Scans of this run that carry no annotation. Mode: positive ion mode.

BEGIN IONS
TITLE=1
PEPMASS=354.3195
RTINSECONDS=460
113.0699 103
117.0742 88
122.0135 108
123.1139 78
131.0860 78
136.0842 84
153.1614 115
185.0927 118
211.2050 82
215.1793 91
221.2262 89
245.1874 102
289.2529 88
303.0391 103
313.2874 397
331.3030 999
332.3062 308
333.3130 102
337.2759 95
339.3193 95
349.3987 103
350.3211 94
END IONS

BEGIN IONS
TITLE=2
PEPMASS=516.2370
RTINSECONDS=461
123.1156 490
161.0663 101
163.0704 118
165.0897 98
199.0925 88
202.0339 103
282.2844 89
304.0129 999
305.0158 141
306.0016 220
332.0239 172
363.1668 97
378.3525 105
380.3558 107
418.4297 161
444.3793 88
446.3984 800
454.1734 94
459.2640 95
463.3839 92
475.2992 137
499.2090 294
END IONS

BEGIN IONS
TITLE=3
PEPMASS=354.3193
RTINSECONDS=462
99.0631 52
109.0686 72
128.1391 61
147.0871 87
177.1577 60
179.1779 71
187.1489 54
197.1926 58
211.1436 92
227.1344 76
292.9977 64
295.2809 86
313.2573 58
313.2933 155
314.2938 161
321.3060 83
331.2570 84
331.2998 727
332.2398 55
332.3074 182
350.3096 65
354.3192 999
END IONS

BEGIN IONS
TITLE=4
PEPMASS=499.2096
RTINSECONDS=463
85.0977 221
170.0561 211
192.1593 190
214.0318 469
227.0419 306
256.1399 188
260.0183 188
286.2487 209
304.0112 894
305.0139 417
306.0193 178
311.0134 188
313.0128 476
313.2829 196
315.0109 203
343.2415 198
457.3039 237
459.2650 190
465.3546 185
472.1967 190
497.2789 999
497.3645 445
END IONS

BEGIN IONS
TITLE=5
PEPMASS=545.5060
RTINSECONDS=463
95.0844 36
105.0020 43
111.1224 18
123.1165 92
155.0526 21
163.0759 17
167.1355 21
229.1765 23
271.1733 18
279.2325 17
361.3587 27
389.3389 28
406.3662 29
406.3935 25
454.4220 19
472.4134 135
473.4181 37
483.9763 20
529.3945 105
530.4124 20
543.4832 122
545.5025 999
END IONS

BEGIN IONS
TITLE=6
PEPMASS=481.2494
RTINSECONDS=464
177.1255 23
229.0555 56
230.1539 25
247.0910 29
253.9873 23
273.1882 31
308.2207 31
341.2252 35
343.1862 25
381.3293 31
422.2579 50
425.1783 31
425.3101 34
426.1729 38
439.2910 60
440.2791 35
441.3225 29
442.0192 25
459.7806 28
465.3492 31
479.3323 63
481.2480 999
END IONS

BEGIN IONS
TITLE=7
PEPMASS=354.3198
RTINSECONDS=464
97.0451 41
98.1045 38
113.0792 52
117.0695 49
127.1032 41
135.0775 37
136.1178 35
161.0981 425
175.1084 83
175.1511 36
176.1180 64
177.0916 171
195.0987 28
197.1777 31
249.1838 999
265.1810 45
294.2505 29
313.2945 63
331.3019 249
332.3075 43
337.2947 41
354.3199 157
END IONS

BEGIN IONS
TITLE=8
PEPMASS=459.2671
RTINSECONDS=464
151.1493 356
155.1104 157
167.1390 154
205.0950 152
207.1340 176
217.0614 159
271.1707 173
291.0804 351
292.1112 195
333.2582 180
347.1422 221
373.2591 152
383.2636 173
398.2093 171
403.2068 780
404.2259 211
418.2488 195
427.3083 169
441.3129 235
457.2844 197
457.3683 292
459.2688 999
END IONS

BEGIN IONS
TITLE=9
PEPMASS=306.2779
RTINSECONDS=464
120.9982 287
138.0516 967
177.1604 223
196.8604 186
223.8811 146
265.2611 251
306.2791 999
END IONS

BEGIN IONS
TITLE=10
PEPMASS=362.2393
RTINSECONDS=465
185.0570 715
186.0601 63
203.0683 63
243.0970 245
244.0999 107
268.2682 58
273.1452 999
274.1483 185
342.3125 35
362.2415 68
END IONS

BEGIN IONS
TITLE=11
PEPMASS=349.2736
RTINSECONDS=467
121.0111 44
151.0986 54
151.1503 61
191.1175 69
218.1953 68
221.0727 67
248.2486 62
262.1207 45
306.2581 48
310.3091 69
313.2950 66
329.2876 79
330.2880 50
331.2866 41
332.1122 10
341.1911 41
346.1075 36
347.2524 43
347.2909 163
347.3441 28
349.2716 999
END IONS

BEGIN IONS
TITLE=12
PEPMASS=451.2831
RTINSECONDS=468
107.0174 207
127.1173 155
141.1676 245
147.1622 182
158.9958 176
164.9879 123
167.0645 169
275.0033 155
289.1800 146
293.2007 157
353.9532 125
365.2614 142
366.1932 157
387.2026 176
391.3532 142
408.2880 171
409.2411 157
419.3264 157
419.3928 163
432.7720 131
449.3044 144
451.2872 999
END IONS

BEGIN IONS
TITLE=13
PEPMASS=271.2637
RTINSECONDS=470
85.0880 58
85.1059 86
89.0635 61
93.0735 92
97.0980 35
98.1017 22
157.1245 74
159.0860 53
163.1397 94
177.1673 121
181.1542 63
187.1743 50
229.1029 62
229.1947 54
242.1405 88
245.0709 51
271.2672 999
END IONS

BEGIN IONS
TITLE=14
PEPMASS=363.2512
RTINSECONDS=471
123.0397 140
123.1241 149
137.0559 89
138.9962 115
147.1153 90
170.1644 108
179.0350 97
181.1659 129
185.0527 86
216.1643 114
252.1383 89
273.1540 92
295.1495 92
325.2758 118
329.3292 96
334.2270 112
343.2977 86
358.0656 64
361.0883 74
361.2717 136
361.3096 74
363.2553 999
END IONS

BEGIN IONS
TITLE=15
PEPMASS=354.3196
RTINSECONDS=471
109.1024 128
125.1303 186
147.0840 165
169.0832 82
175.1222 160
176.1187 116
195.0769 131
227.1294 196
243.2208 134
247.2236 142
249.1834 257
258.8605 124
300.0235 100
313.2980 212
317.3249 113
320.1725 100
331.3061 534
332.2994 145
336.2765 144
339.1639 115
352.3546 121
354.3204 999
END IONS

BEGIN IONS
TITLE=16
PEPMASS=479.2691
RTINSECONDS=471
99.1191 139
109.1040 109
123.0790 162
162.1327 181
237.9776 122
267.1726 145
275.0815 100
278.1759 143
299.2789 129
329.0435 130
365.3040 109
386.9284 102
414.1418 107
414.9387 143
420.0856 95
427.4308 109
437.2868 102
437.7118 104
441.1331 99
454.1572 155
477.2642 113
479.2697 999
END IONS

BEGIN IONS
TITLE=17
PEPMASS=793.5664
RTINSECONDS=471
280.9736 87
287.9427 127
307.1855 95
348.2632 108
353.2769 116
360.8715 120
363.2834 90
384.9542 98
388.3233 117
425.3483 91
443.3533 119
455.2753 94
455.3655 103
471.3074 153
482.2405 106
493.8227 85
511.2904 95
553.3146 103
568.3838 101
616.2621 95
758.3838 97
793.5685 999
END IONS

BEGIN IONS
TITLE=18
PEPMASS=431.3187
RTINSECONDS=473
110.0703 319
114.1258 288
121.0052 432
123.1144 371
125.1308 641
125.1632 222
149.1309 323
152.9983 362
157.0291 414
161.0245 445
167.1435 358
181.1051 218
189.1308 253
211.9948 406
227.1062 358
259.8594 253
275.1942 310
289.1834 999
361.2976 380
397.3540 253
415.0471 476
415.3047 227
END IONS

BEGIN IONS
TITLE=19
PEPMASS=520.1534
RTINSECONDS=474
89.0091 86
105.0016 72
187.0182 111
221.9896 71
228.0278 74
229.1946 132
251.9940 75
254.0277 116
331.9551 293
331.9818 134
333.9536 999
334.9497 107
335.9508 492
346.2126 88
351.9663 619
352.9702 116
353.9641 460
359.3094 74
361.2110 78
446.4101 87
476.4653 74
517.4692 85
END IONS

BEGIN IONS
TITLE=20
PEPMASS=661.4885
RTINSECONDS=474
113.0962 35
217.0775 38
219.1714 34
226.1055 37
274.2210 28
279.2417 26
284.1127 29
327.0740 34
329.1860 41
332.2923 41
333.3119 36
351.1992 30
399.0705 32
436.8175 30
542.1531 32
576.4275 27
623.4293 36
645.3089 35
658.3787 37
658.5249 30
659.1349 30
661.4866 999
END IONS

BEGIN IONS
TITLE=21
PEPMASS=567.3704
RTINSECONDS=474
80.9469 43
101.0732 39
121.0985 45
123.0256 41
177.1162 50
219.0864 40
223.0455 44
223.1685 47
225.2588 42
277.1762 505
278.1761 73
279.1960 147
279.2537 53
327.1656 148
328.1631 67
329.1889 62
330.1896 50
507.4142 39
543.1980 45
551.4476 161
552.4597 95
567.3729 999
END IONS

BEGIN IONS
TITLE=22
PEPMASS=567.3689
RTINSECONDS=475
115.0882 25
120.9927 37
141.1632 25
215.1825 26
277.1463 35
277.1769 491
278.1848 63
279.0897 26
279.1867 72
281.2880 27
310.3063 57
327.1603 302
328.1663 107
329.1747 119
362.2061 27
365.2894 30
381.2024 27
525.3145 43
526.3173 26
551.4615 79
565.3358 42
567.3693 999
END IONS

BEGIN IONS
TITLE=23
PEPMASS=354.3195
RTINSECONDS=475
75.0258 87
85.0987 118
95.0857 94
99.0601 69
111.0640 82
118.0319 84
131.0921 85
143.0932 87
145.1043 72
161.0994 111
163.1256 134
251.2759 93
290.2587 81
290.7380 72
293.6970 63
311.2288 93
313.2951 220
331.3019 999
332.3115 150
336.2979 105
349.3157 105
354.3176 886
END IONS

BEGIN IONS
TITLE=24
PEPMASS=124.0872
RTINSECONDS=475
123.0903 162
124.0873 999
124.1155 40
END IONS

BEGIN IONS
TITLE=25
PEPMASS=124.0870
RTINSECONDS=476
115.9631 54
124.0870 999
END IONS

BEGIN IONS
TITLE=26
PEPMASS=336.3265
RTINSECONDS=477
95.0878 596
95.1018 443
125.1361 395
128.1104 532
151.1482 435
177.1644 669
184.1717 395
208.1810 749
219.2077 387
221.2227 362
227.1810 999
233.1346 588
317.2758 653
319.3048 749
END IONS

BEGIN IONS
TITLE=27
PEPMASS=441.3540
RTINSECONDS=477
109.1179 57
151.0732 41
177.1705 64
185.1484 53
195.1314 64
198.1617 45
207.1064 54
313.2752 44
339.2229 42
340.2920 63
347.0895 48
356.2611 50
363.3988 50
399.2230 50
400.8590 50
401.2997 73
407.3180 41
421.3573 62
423.1256 56
425.3837 73
439.3759 70
441.3536 999
END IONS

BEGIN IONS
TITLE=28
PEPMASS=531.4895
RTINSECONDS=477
97.1026 78
123.1160 84
176.0662 50
190.1227 64
228.9946 50
241.2195 63
293.2780 58
347.1545 100
347.2202 61
392.3538 52
416.3861 69
440.3930 56
458.3962 235
459.4045 165
460.4071 55
473.2940 57
475.2954 52
515.3464 143
529.3629 50
529.4105 253
529.5687 50
531.4896 999
END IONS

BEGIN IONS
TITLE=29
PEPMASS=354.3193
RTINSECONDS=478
85.0488 120
103.0376 99
113.0785 245
127.0932 139
129.0679 98
141.1066 107
143.0153 98
147.0839 125
155.1111 130
161.1012 194
176.1201 148
249.1827 304
253.2416 111
303.2636 126
313.2556 111
331.3033 969
332.3023 260
332.3997 105
349.3203 111
352.2835 145
352.3524 242
354.3165 999
END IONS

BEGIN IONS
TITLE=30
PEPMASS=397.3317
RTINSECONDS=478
109.0842 536
163.1456 820
175.1420 863
187.0013 547
189.1603 652
213.0394 999
237.2244 863
258.2238 884
271.1978 663
280.2018 547
294.8214 494
313.1682 631
323.3153 221
328.3463 683
337.2889 799
377.3367 526
379.2763 725
382.2787 168
END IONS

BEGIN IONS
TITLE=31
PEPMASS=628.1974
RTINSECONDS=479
167.0533 53
207.0320 137
223.0627 416
224.0594 87
266.9985 158
281.0508 224
285.0089 98
297.0767 88
299.0611 186
300.0608 57
341.0208 65
355.0683 556
356.0673 181
357.0667 94
359.0267 56
371.0995 999
372.1003 340
373.1002 127
429.0842 75
445.1167 175
446.1187 80
447.1131 71
END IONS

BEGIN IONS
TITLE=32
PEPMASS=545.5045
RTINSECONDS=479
113.0997 26
120.9981 23
123.0110 43
123.1148 107
178.0894 24
183.1722 108
184.1785 46
239.1979 24
345.2054 32
363.2148 27
406.3691 85
407.3692 24
408.4023 27
444.4268 27
472.4120 235
473.4146 85
474.4272 127
475.4225 29
529.3904 176
530.4020 24
543.4883 26
545.5005 999
END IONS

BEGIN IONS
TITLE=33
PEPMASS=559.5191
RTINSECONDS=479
97.1027 23
111.0811 19
120.9960 26
123.1198 83
193.0168 47
193.0576 20
230.9895 21
254.2463 21
289.1755 33
362.1929 21
379.2152 29
420.3847 91
421.3835 29
422.4023 43
423.4015 50
458.4291 36
460.4522 49
486.4286 245
487.4323 25
488.4417 73
489.4590 19
559.5187 999
END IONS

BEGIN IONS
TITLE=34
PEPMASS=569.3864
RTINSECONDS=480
117.0885 118
187.1514 55
207.1353 54
277.1771 594
277.2197 55
278.1775 100
278.2304 56
279.1887 335
280.2040 61
310.2259 48
313.1784 221
327.1603 286
328.1562 116
329.1737 315
330.1765 98
352.2872 78
411.3470 68
432.3708 64
441.3427 59
498.4256 86
567.3646 750
569.3800 999
END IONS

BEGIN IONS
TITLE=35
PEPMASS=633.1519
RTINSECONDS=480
223.0650 24
225.0403 9
225.0628 17
267.0021 13
267.9986 9
298.0821 9
300.0615 10
343.0135 8
355.0607 12
356.0728 24
357.0755 30
371.1029 29
372.1064 29
373.1017 74
374.1011 31
375.0995 11
445.1341 14
446.1166 13
447.1112 27
448.1187 11
449.1196 8
633.1498 999
END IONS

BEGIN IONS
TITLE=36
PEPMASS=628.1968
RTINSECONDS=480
207.0321 88
223.0631 368
224.0621 104
225.0514 99
267.0015 198
281.0483 261
285.0098 143
286.0136 63
297.0791 121
299.0624 240
300.0594 95
355.0679 706
356.0691 220
357.0679 119
359.0293 70
360.0327 66
371.0997 999
372.1003 388
373.1029 195
445.1192 210
446.1193 75
447.1214 65
END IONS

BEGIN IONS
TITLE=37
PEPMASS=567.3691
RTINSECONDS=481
112.1209 142
120.9918 119
121.9975 148
125.1305 150
193.0090 137
195.0099 147
224.0478 119
241.1095 147
277.1808 655
289.1913 115
291.2005 135
327.1600 208
327.3399 114
355.2964 130
379.2034 252
385.3081 135
498.4250 115
502.7610 135
528.9296 170
541.1796 114
556.0057 120
567.3730 999
END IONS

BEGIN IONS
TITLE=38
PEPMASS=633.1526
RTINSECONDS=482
113.0712 138
118.0874 282
178.9939 133
207.0307 92
227.0481 116
252.0574 135
262.1205 145
265.0215 98
267.0689 92
282.0302 118
284.1476 121
310.1427 104
347.1351 109
357.0584 335
357.0971 136
384.0605 94
429.1512 146
448.1212 108
459.2498 96
467.3596 133
599.4250 128
633.1539 999
END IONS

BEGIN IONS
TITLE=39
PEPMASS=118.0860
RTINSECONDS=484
117.9824 68
118.0851 999
118.3883 37
END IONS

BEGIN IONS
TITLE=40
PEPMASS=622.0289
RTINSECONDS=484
95.0889 54
101.0725 54
137.0955 42
145.1100 58
168.1866 53
228.9172 51
249.2089 41
289.9469 51
300.8011 44
312.3396 51
332.9283 51
352.9409 60
385.2988 45
443.2800 50
477.9898 50
478.9924 49
540.0100 88
541.0272 70
560.4277 46
561.4236 42
619.4290 52
622.0281 999
END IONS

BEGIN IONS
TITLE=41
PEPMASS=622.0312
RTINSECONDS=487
167.1844 30
227.9226 23
228.9442 26
246.9203 26
247.9388 41
250.9667 28
257.1685 32
267.1541 23
268.9899 26
311.9461 35
346.1838 25
383.2932 25
437.0361 26
459.3161 37
461.2992 27
476.0012 54
540.0051 34
558.0377 25
558.9894 23
619.4581 88
619.5447 107
622.0288 999
END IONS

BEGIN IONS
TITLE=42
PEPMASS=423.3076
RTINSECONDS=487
123.1150 287
170.9983 438
172.9880 257
173.0092 310
189.0101 363
198.9991 237
200.0244 282
229.0723 341
237.1571 251
255.1639 246
341.2028 726
342.2083 357
346.3325 290
359.2087 999
361.2128 341
377.2195 712
379.2166 447
382.2229 474
384.3051 491
395.2501 346
400.2370 516
421.3362 684
END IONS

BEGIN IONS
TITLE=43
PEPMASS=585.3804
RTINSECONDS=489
125.0794 34
155.0964 33
222.1605 40
237.1521 21
247.0931 25
277.0692 30
278.1960 22
339.2816 31
367.2420 40
373.9620 22
381.2125 25
425.3374 25
449.2737 22
456.3072 28
457.2577 22
457.3905 29
476.9201 31
500.3082 23
542.4515 36
582.2832 34
583.3585 533
585.3809 999
END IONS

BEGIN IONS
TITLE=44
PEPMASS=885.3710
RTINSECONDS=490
119.0843 956
165.1260 431
184.0777 535
219.1313 417
256.9665 459
313.0122 327
423.3427 435
468.4143 369
471.3343 435
521.2841 407
569.3152 364
572.1597 417
573.2014 336
649.2199 511
651.2404 374
717.7607 388
725.9167 360
767.2832 999
768.2958 445
769.2908 469
807.3107 885
808.3193 350
END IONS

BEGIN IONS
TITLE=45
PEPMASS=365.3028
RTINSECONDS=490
141.1239 103
167.1811 103
241.1568 123
247.1462 90
248.9554 101
267.2850 164
299.0707 141
309.2834 100
320.1698 93
322.3091 67
327.3067 155
329.3229 121
345.3094 69
348.3470 118
363.2748 97
363.3632 21
365.3000 999
END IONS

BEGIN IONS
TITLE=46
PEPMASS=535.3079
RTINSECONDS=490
97.0991 169
123.1149 212
151.9371 203
231.0735 162
281.1143 187
312.1767 156
315.1706 171
375.3137 169
390.2763 131
397.3080 205
464.1959 124
471.3430 456
472.3394 273
473.4387 142
514.3997 169
515.4128 147
516.4149 196
517.1679 149
532.3494 187
532.4952 158
533.4003 160
535.3108 999
END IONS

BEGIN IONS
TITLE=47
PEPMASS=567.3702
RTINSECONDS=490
117.0923 61
193.0138 81
193.0324 53
211.0132 73
257.2135 77
277.1778 527
278.1846 140
279.1916 140
282.2843 50
310.3112 78
313.1748 110
320.2282 50
327.1657 130
328.1439 53
337.2663 41
385.1849 48
407.2319 43
464.1990 47
564.4203 41
565.4218 41
565.6050 41
567.3699 999
END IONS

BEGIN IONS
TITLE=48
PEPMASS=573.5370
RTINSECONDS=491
101.0221 27
110.0617 33
113.0787 25
123.1186 63
228.1156 34
253.2012 39
276.1901 34
347.3757 30
435.4039 27
441.2884 29
498.4294 97
499.4356 68
500.4389 54
500.8949 26
501.3465 34
501.4388 51
542.8148 35
555.4578 51
570.3797 36
571.3865 70
571.5264 210
573.5345 999
END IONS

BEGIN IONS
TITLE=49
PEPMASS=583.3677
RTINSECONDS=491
96.0541 56
189.1338 83
205.1492 65
219.0603 50
277.1822 53
278.1915 69
290.1963 69
338.2322 50
394.2747 67
401.1967 140
415.2722 55
453.3220 49
459.3254 53
530.2453 50
541.0895 51
549.4003 51
568.4359 52
580.4484 76
581.2120 71
581.3802 102
581.4346 101
583.3627 999
END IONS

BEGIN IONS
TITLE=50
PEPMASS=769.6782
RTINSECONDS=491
151.1186 106
178.9951 356
181.0072 110
194.9964 227
203.0675 148
210.9891 115
211.1409 107
213.9657 107
214.9832 165
333.1802 111
359.1400 108
393.2968 162
394.2973 145
397.3160 119
398.3082 111
407.3153 116
409.3285 164
413.2637 168
421.2933 106
439.2510 118
449.2991 150
769.6712 999
END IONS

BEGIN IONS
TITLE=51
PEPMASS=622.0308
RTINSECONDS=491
126.0658 106
241.1800 80
249.9225 80
265.1470 106
267.9429 123
269.9405 97
269.9891 73
274.9428 106
351.1898 93
354.9421 79
393.9670 101
421.0159 86
424.2791 74
457.0103 78
540.0016 112
583.3541 77
604.9680 85
619.4456 266
619.5991 125
620.4564 225
620.5199 83
622.0336 999
END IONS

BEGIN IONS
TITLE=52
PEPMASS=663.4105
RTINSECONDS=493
89.0590 79
190.1128 109
192.0542 119
339.9562 78
351.0331 71
493.3496 78
495.2687 136
495.2958 206
496.2658 74
497.2916 77
536.3517 71
551.3202 134
551.3600 195
559.4362 74
567.3603 80
585.4803 75
607.3074 87
607.4042 191
608.4116 83
661.3731 86
661.4719 94
663.4082 999
END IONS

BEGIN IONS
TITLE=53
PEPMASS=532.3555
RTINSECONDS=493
249.0664 311
250.0704 42
305.1301 376
306.1329 66
361.1933 787
362.1955 185
417.2546 404
418.2592 125
457.2948 33
473.3179 999
474.3218 289
475.3257 42
495.2973 93
513.3530 37
514.3492 21
END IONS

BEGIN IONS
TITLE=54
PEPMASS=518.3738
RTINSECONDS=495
249.0659 327
250.0677 219
281.0541 72
305.1310 351
307.1319 138
361.1929 898
362.1970 174
417.2563 730
419.2993 78
443.1716 179
459.2983 76
473.3210 999
474.3218 332
475.3151 226
479.2691 126
483.3946 145
499.2478 181
500.2412 102
515.3370 406
516.3462 244
516.4152 71
518.3702 699
END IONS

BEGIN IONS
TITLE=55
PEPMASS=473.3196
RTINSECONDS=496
83.0852 163
199.2006 230
212.1145 177
216.0756 131
240.1169 165
240.2048 145
249.0644 711
261.2558 147
305.1265 278
329.3235 181
361.1929 417
361.2681 127
397.2609 129
418.2583 187
435.3228 286
455.3607 242
456.3642 161
459.2899 167
471.2956 185
471.3504 254
471.4010 191
473.3127 999
END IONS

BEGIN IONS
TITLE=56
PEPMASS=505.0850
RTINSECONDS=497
91.0565 155
235.0477 292
247.1236 138
267.0004 127
301.0616 142
347.1732 216
384.9506 654
385.9617 153
389.3164 184
400.9831 621
401.0470 113
401.9993 388
402.9686 272
418.9917 530
419.9860 156
460.3065 195
489.0503 999
490.0547 390
491.0554 351
503.3571 119
503.4189 113
505.0883 178
END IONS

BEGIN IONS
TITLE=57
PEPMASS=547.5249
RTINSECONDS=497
120.9959 50
123.1177 170
179.1794 57
183.1748 77
223.0945 49
237.2214 61
279.2123 55
323.0581 48
363.2210 154
379.1107 57
430.1783 63
432.2505 54
447.3510 60
472.4091 136
472.4691 61
473.4161 80
474.4280 76
489.0507 53
527.5029 66
545.4303 63
545.5070 431
547.5170 999
END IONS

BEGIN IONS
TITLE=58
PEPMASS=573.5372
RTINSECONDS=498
116.0739 26
123.1152 88
183.1687 21
242.1470 31
286.9298 29
329.1649 20
349.1700 23
385.3615 29
400.2097 28
489.1050 21
491.3161 26
500.4448 216
501.4500 113
502.4519 48
521.3619 28
532.8428 26
562.4880 24
565.3900 23
571.2833 30
571.3950 107
571.5203 38
573.5355 999
END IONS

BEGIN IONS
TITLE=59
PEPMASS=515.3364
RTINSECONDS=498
111.1171 57
124.1053 49
137.1312 32
153.0521 41
184.0760 43
235.0509 329
236.0677 51
274.9111 34
277.1361 53
291.1125 499
292.1106 110
347.1726 909
348.1773 74
361.1644 33
403.2355 415
459.2993 999
460.3023 87
472.3278 34
496.3609 34
513.3562 133
513.3964 46
515.3331 378
END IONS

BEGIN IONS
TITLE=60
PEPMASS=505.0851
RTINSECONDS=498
113.0951 176
120.9933 143
147.0625 187
235.0458 401
291.1185 923
326.9522 154
341.0000 163
345.1546 198
347.1779 419
382.9669 210
384.9832 194
386.9458 158
400.9932 381
401.9841 169
403.2576 145
418.9973 236
419.9769 167
447.2214 174
459.3037 999
479.3875 147
490.0712 181
491.0631 234
END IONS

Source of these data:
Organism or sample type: Homo sapiens
Instrument: maXis
Sample: clinical group: healthy, caries free; extract: methanol-water (4:1); dentition stage: Primary; material: saliva; method: C18 reverse phase, ESI positive, maXis
Dataset: Children Saliva
Tags: Saliva Childhood Caries Health
Accession: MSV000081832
